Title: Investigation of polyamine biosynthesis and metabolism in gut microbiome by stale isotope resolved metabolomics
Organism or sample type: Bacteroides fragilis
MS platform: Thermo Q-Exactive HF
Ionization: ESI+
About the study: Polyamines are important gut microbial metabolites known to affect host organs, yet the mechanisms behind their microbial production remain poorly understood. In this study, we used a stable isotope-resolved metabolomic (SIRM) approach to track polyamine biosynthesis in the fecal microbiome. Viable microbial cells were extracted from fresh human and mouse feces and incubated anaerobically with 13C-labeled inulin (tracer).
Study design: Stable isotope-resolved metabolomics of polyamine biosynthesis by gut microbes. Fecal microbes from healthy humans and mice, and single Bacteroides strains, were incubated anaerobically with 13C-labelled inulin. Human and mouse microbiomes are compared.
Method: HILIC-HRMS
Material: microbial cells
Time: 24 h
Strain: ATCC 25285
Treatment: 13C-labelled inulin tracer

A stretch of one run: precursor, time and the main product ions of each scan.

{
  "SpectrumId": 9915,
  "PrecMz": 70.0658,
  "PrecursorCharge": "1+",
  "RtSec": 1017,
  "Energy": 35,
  "m_z": [68.0501,70.0658],
  "rel_int": [2,100]
}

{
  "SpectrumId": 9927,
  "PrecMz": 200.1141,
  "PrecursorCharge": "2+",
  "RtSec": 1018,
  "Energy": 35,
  "m_z": [64.5584,67.1550,67.2342,69.9155,70.0659,74.0971,87.8669,98.0604,99.0192,100.0760,141.0659,158.0924,183.0878,183.5547,200.1143,304.5706,304.8720,356.7627],
  "rel_int": [4,4,4,4,4,9,4,4,4,5,55,9,32,4,100,4,7,4]
}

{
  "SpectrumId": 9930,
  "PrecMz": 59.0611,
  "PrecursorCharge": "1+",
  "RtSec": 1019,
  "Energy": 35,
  "m_z": [59.0611],
  "rel_int": [100]
}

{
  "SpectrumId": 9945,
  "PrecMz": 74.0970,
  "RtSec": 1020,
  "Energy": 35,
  "m_z": [50.8518,53.7744,55.3901,56.0503,56.8588,57.9254,74.0971],
  "rel_int": [1,1,1,5,1,1,100]
}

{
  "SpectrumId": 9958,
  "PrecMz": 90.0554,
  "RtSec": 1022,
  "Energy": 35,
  "m_z": [72.0451,72.0815],
  "rel_int": [57,100]
}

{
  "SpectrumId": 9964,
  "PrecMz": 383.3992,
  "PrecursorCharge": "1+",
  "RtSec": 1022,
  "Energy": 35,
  "m_z": [51.9625,69.9499,69.9558,69.9711,69.9733,72.9172,72.9399,72.9434,75.0310,76.0201,107.1057,165.1391,175.2049,193.1338,313.1761,375.2915],
  "rel_int": [22,17,20,23,23,20,27,20,18,19,20,22,25,100,39,19]
}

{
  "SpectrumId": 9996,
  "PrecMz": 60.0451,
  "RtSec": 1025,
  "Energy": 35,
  "m_z": [59.0355,59.0611,60.0451,60.0564,60.0644,60.0815],
  "rel_int": [1,100,8,14,4,2]
}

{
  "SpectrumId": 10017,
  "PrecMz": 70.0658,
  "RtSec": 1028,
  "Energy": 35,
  "m_z": [68.0502,70.0658],
  "rel_int": [1,100]
}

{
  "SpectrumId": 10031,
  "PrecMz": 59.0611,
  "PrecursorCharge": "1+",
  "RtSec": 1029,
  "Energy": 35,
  "m_z": [59.0611,59.0868],
  "rel_int": [100,1]
}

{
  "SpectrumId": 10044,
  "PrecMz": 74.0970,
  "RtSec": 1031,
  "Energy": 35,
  "m_z": [50.0280,53.8104,54.2666,55.7287,56.0503,57.8568,60.7259,61.2245,62.0158,62.2518,62.3733,67.5034,69.8107,69.9896,70.0377,74.0971],
  "rel_int": [1,2,1,1,3,1,2,1,2,2,1,1,2,1,2,100]
}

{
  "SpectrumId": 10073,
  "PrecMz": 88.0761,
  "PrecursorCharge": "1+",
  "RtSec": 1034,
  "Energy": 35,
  "m_z": [70.0657,72.0450,88.0762],
  "rel_int": [7,1,100]
}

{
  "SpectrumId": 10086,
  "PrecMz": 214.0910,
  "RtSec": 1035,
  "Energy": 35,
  "m_z": [127.0866,154.0974,155.0814,197.1032],
  "rel_int": [15,4,100,15]
}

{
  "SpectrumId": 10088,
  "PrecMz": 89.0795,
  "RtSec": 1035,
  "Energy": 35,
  "m_z": [70.0658,71.0692,72.0450,72.0814,89.0796],
  "rel_int": [46,7,68,42,100]
}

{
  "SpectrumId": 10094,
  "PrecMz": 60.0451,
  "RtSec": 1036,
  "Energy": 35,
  "m_z": [59.0611,60.0451,60.0564,60.0581,60.0645,60.0815],
  "rel_int": [100,9,11,2,3,1]
}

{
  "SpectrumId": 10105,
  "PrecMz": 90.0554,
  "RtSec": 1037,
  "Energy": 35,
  "m_z": [55.0551,72.0450,72.0814],
  "rel_int": [14,52,100]
}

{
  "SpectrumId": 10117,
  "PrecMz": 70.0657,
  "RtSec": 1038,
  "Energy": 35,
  "m_z": [50.1260,51.5634,55.6519,57.5134,57.6481,59.7785,59.8328,59.8458,59.8839,62.0729,66.8353,68.0501,70.0658],
  "rel_int": [1,1,1,1,1,2,2,2,2,1,2,2,100]
}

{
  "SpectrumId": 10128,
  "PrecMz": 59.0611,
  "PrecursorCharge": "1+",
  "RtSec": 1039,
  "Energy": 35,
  "m_z": [59.0611],
  "rel_int": [100]
}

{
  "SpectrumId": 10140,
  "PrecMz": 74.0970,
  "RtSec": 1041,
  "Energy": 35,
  "m_z": [50.3373,55.5789,56.0503,56.2583,61.3463,64.4463,74.0971],
  "rel_int": [2,1,5,2,1,2,100]
}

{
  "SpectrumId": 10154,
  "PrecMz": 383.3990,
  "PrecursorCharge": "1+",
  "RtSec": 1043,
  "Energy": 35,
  "m_z": [51.0309,64.8957,79.9750,123.8628,193.1334,204.2007,304.8783,344.7152],
  "rel_int": [24,26,26,21,100,71,78,22]
}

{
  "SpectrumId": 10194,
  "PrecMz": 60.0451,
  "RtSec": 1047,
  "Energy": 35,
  "m_z": [59.0611,60.0451,60.0564,60.0582,60.0645,60.0815],
  "rel_int": [100,8,10,2,4,2]
}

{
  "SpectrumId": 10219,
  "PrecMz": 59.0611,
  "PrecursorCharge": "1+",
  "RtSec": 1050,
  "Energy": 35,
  "m_z": [59.0352,59.0611,59.0862,59.0877],
  "rel_int": [1,100,1,1]
}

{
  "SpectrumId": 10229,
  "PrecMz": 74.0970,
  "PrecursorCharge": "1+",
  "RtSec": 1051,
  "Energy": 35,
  "m_z": [55.7163,56.0328,56.0503,62.0579,62.3006,67.1444,70.1293,74.0971],
  "rel_int": [2,2,5,2,2,2,2,100]
}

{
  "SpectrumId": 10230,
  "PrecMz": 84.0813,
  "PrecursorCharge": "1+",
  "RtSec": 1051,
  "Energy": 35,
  "m_z": [55.0551,56.0503,61.9285,84.0814],
  "rel_int": [2,16,1,100]
}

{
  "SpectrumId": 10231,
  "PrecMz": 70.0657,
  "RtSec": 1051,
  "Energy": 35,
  "m_z": [55.4631,56.9844,61.6643,61.8133,61.8151,70.0658],
  "rel_int": [3,2,2,2,3,100]
}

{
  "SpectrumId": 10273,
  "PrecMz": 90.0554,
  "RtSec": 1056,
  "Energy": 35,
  "m_z": [72.0451,72.0815],
  "rel_int": [71,100]
}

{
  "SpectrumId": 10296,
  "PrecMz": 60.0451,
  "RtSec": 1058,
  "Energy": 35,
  "m_z": [59.0611,60.0451,60.0564,60.0582,60.0645,60.0815],
  "rel_int": [100,8,9,1,4,2]
}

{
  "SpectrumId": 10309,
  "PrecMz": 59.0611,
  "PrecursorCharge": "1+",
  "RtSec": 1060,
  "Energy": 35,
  "m_z": [59.0352,59.0611,59.0863],
  "rel_int": [1,100,1]
}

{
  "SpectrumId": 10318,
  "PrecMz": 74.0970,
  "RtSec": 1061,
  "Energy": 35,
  "m_z": [50.3443,53.9457,56.0502,57.9105,57.9605,64.9978,74.0971],
  "rel_int": [1,1,5,2,1,1,100]
}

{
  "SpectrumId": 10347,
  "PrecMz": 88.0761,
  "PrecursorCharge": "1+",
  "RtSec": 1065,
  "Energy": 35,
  "m_z": [59.9697,60.0089,70.0658,72.0451,88.0762],
  "rel_int": [1,1,8,2,100]
}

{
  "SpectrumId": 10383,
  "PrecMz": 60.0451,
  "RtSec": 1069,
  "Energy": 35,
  "m_z": [59.0611,60.0451,60.0564,60.0582,60.0645,60.0815],
  "rel_int": [100,8,9,2,4,1]
}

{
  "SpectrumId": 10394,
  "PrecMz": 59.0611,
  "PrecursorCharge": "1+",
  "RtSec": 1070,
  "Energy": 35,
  "m_z": [59.0611],
  "rel_int": [100]
}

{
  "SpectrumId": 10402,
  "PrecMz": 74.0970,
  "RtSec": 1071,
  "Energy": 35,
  "m_z": [53.8984,56.0503,57.8554,57.8655,60.1774,61.7709,62.4364,71.9691,72.0537,74.0971],
  "rel_int": [1,4,1,2,2,2,1,2,1,100]
}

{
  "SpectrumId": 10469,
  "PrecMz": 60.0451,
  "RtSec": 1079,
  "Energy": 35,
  "m_z": [59.0296,59.0611,60.0451,60.0564,60.0645,60.0814],
  "rel_int": [1,100,9,9,4,2]
}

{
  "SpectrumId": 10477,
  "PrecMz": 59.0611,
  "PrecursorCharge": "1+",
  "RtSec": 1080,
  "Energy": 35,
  "m_z": [59.0349,59.0611,59.0867],
  "rel_int": [1,100,1]
}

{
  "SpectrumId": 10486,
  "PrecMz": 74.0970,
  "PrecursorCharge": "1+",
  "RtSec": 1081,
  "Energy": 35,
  "m_z": [50.5914,56.0502,57.5734,59.9016,64.2200,64.7032,70.0922,70.1127,74.0971],
  "rel_int": [2,5,1,2,1,1,1,2,100]
}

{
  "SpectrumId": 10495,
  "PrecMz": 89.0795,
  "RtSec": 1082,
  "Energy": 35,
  "m_z": [70.0658,72.0451,72.0814,89.0796],
  "rel_int": [52,59,43,100]
}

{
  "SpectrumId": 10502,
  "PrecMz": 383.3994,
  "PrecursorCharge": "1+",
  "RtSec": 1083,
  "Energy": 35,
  "m_z": [58.0218,62.9339,135.8869,135.9175,167.9475,193.1341,237.0478,263.3225,304.8572,304.8781,330.2154],
  "rel_int": [22,23,22,20,24,100,23,26,24,49,22]
}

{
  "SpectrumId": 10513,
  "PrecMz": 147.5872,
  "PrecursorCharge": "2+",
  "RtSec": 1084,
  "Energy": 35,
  "m_z": [70.0658,73.0641,81.0453,82.0531,84.0813,100.0873,101.0951,104.0659,110.0715,111.0793,118.0633,118.5649,130.0864,133.5898,139.0741,147.5872,207.0877,235.1185],
  "rel_int": [17,18,9,94,100,10,18,22,37,17,59,10,44,36,8,89,9,25]
}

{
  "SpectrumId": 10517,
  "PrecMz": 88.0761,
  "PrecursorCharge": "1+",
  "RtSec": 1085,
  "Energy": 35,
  "m_z": [60.0207,70.0658,71.0610,72.0451,88.0762],
  "rel_int": [1,10,1,1,100]
}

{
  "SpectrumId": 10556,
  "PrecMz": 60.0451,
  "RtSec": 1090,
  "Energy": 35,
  "m_z": [59.0611,60.0451,60.0564,60.0581,60.0644,60.0815],
  "rel_int": [100,11,8,1,4,2]
}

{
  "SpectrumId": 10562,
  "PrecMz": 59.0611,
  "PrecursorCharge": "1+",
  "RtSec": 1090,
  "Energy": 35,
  "m_z": [58.0659,59.0354,59.0611],
  "rel_int": [1,1,100]
}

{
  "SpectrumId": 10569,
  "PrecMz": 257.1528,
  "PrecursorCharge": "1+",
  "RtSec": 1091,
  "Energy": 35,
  "m_z": [193.1335,212.0950,213.0976],
  "rel_int": [6,100,4]
}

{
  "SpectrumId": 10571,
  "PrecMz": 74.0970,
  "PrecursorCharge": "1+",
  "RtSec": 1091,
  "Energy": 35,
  "m_z": [50.8304,52.6478,53.5574,53.6290,55.6366,55.6461,55.6518,56.0502,57.6929,62.2527,64.6450,64.7248,74.0971],
  "rel_int": [1,1,2,1,1,2,2,5,1,2,1,2,100]
}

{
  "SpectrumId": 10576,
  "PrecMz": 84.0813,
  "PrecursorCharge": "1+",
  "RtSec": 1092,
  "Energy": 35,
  "m_z": [56.0502,60.0809,68.0249,84.0813],
  "rel_int": [16,2,4,100]
}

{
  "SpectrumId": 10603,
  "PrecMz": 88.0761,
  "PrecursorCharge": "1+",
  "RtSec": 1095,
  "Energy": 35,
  "m_z": [62.0327,67.0872,70.0658,72.0450,88.0762],
  "rel_int": [1,1,6,1,100]
}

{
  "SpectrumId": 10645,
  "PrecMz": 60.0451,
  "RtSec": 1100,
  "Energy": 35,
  "m_z": [59.0353,59.0611,60.0451,60.0564,60.0645,60.0815],
  "rel_int": [1,100,10,8,4,2]
}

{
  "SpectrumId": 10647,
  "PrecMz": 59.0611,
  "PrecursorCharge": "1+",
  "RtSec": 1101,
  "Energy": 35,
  "m_z": [59.0346,59.0360,59.0611,59.0869],
  "rel_int": [1,1,100,1]
}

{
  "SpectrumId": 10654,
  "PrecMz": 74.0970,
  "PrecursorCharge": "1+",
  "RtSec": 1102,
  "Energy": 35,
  "m_z": [51.7378,53.4202,54.6129,56.0502,59.8717,59.8814,63.6642,67.2536,67.3599,67.3937,67.3985,68.3488,74.0971],
  "rel_int": [1,1,1,3,2,2,1,1,2,2,2,1,100]
}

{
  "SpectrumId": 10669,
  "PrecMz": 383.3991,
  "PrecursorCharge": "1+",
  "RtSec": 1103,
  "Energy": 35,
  "m_z": [50.0458,63.0191,64.9715,79.9238,129.8673,167.8451,184.2377,193.1334,194.1372,217.8002,304.8687,304.8893,307.0008,311.0359],
  "rel_int": [15,18,19,24,18,15,17,100,19,17,57,17,17,23]
}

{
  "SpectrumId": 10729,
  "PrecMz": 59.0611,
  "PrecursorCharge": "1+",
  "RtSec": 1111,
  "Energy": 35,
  "m_z": [59.0611],
  "rel_int": [100]
}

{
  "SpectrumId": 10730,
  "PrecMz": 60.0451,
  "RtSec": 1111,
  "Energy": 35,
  "m_z": [59.0611,60.0451,60.0564,60.0645,60.0815],
  "rel_int": [100,9,9,4,2]
}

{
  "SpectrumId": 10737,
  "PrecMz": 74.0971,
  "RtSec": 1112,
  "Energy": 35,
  "m_z": [53.9272,54.3081,55.6657,55.6684,55.6840,56.0502,56.1457,57.0343,57.7711,59.8426,59.8893,59.9662,74.0970],
  "rel_int": [1,1,1,1,1,3,1,2,1,1,2,2,100]
}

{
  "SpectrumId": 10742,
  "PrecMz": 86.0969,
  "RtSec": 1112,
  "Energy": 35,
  "m_z": [62.0558,67.0747,67.0858,69.0342,69.0706,69.8894,70.0657,72.8975,86.0970],
  "rel_int": [4,4,4,11,7,4,5,5,100]
}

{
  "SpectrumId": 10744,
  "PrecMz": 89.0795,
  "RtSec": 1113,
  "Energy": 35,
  "m_z": [70.0658,72.0450,72.0814,81.0337,89.0795],
  "rel_int": [52,68,40,7,100]
}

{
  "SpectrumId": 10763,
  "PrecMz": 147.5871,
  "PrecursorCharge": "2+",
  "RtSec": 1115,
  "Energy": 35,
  "m_z": [58.0943,70.0658,73.0642,82.0531,84.0813,85.0848,100.0873,110.0716,111.0794,118.0633,130.0863,133.5904,147.5871,235.1189],
  "rel_int": [4,7,6,26,100,5,5,10,10,14,44,5,12,9]
}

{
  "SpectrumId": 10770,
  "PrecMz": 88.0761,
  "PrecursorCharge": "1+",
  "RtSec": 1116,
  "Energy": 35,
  "m_z": [64.0724,70.0658,88.0762],
  "rel_int": [1,7,100]
}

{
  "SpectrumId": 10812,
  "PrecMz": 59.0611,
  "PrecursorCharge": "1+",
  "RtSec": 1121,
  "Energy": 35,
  "m_z": [59.0611],
  "rel_int": [100]
}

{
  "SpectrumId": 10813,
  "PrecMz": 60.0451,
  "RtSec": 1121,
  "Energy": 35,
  "m_z": [59.0611,60.0451,60.0564,60.0581,60.0645,60.0815],
  "rel_int": [100,10,9,1,5,2]
}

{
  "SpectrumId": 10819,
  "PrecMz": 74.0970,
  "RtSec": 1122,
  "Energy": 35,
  "m_z": [53.1306,53.6657,54.1962,54.6476,55.3335,55.6641,56.0503,57.0342,57.7174,59.8087,59.9649,62.2106,62.2546,64.5395,66.2371,69.0110,70.1813,74.0971],
  "rel_int": [1,1,1,1,1,1,3,1,1,2,2,2,2,1,1,1,1,100]
}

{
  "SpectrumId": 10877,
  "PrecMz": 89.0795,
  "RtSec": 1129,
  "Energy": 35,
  "m_z": [70.0658,71.0692,72.0451,72.0815,89.0796],
  "rel_int": [61,8,59,44,100]
}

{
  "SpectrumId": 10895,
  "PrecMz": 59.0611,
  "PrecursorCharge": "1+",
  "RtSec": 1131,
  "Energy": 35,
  "m_z": [59.0611],
  "rel_int": [100]
}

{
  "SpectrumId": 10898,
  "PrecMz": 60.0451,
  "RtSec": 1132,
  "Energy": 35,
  "m_z": [56.9142,60.0451],
  "rel_int": [5,100]
}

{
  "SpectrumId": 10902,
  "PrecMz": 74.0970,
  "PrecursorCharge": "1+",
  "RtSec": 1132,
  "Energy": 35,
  "m_z": [51.0471,53.5633,53.5951,55.5903,56.0503,57.7152,59.8173,59.8291,59.8398,59.9044,61.8148,62.0556,62.2577,64.7238,72.1296,74.0971],
  "rel_int": [1,2,2,2,4,2,1,1,2,2,2,2,2,1,1,100]
}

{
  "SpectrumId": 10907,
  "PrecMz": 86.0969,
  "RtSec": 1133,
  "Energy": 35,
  "m_z": [62.0711,69.0341,69.0705,69.9615,70.0658,86.0969],
  "rel_int": [6,14,6,4,7,100]
}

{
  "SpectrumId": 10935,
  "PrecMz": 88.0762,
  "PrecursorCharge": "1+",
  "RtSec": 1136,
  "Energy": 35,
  "m_z": [62.0467,62.0925,70.0658,72.0451,88.0762],
  "rel_int": [1,1,9,1,100]
}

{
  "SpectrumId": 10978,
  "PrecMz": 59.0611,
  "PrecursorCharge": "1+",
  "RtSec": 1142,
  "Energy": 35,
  "m_z": [59.0611],
  "rel_int": [100]
}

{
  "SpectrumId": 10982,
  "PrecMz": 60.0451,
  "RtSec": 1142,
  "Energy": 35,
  "m_z": [59.0611,60.0451,60.0564,60.0645,60.0815],
  "rel_int": [100,14,8,4,2]
}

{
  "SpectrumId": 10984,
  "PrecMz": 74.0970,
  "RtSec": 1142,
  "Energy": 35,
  "m_z": [50.5039,56.0503,57.0343,59.0895,59.6379,61.4463,61.7640,69.6375,69.6651,69.6885,71.6737,74.0971],
  "rel_int": [1,3,2,2,2,1,1,1,2,2,2,100]
}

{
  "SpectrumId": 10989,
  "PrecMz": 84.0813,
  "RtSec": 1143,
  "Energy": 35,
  "m_z": [56.0502,61.9363,61.9557,68.0250,84.0813],
  "rel_int": [12,3,3,4,100]
}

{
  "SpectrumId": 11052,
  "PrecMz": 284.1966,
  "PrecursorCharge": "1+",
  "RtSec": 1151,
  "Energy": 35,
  "m_z": [193.1337,228.8736,239.1388,280.8591],
  "rel_int": [61,26,100,26]
}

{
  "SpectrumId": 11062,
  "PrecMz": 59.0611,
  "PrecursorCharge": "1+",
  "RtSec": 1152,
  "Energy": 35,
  "m_z": [59.0353,59.0611],
  "rel_int": [1,100]
}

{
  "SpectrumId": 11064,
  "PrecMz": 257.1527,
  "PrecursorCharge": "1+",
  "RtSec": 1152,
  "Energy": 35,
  "m_z": [212.0950,213.0993,239.1386],
  "rel_int": [100,5,4]
}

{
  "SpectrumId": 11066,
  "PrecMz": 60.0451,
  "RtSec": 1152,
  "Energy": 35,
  "m_z": [59.0611,60.0451,60.0564,60.0582,60.0645,60.0816],
  "rel_int": [100,11,10,2,4,2]
}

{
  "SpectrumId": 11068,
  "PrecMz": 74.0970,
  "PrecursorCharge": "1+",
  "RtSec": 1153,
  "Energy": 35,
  "m_z": [50.3801,50.8278,53.4247,53.6557,53.6987,55.5758,55.6917,56.0503,57.3723,57.6836,59.9502,62.1710,64.6690,70.0554,74.0971],
  "rel_int": [1,1,1,2,1,1,1,4,2,2,2,1,1,2,100]
}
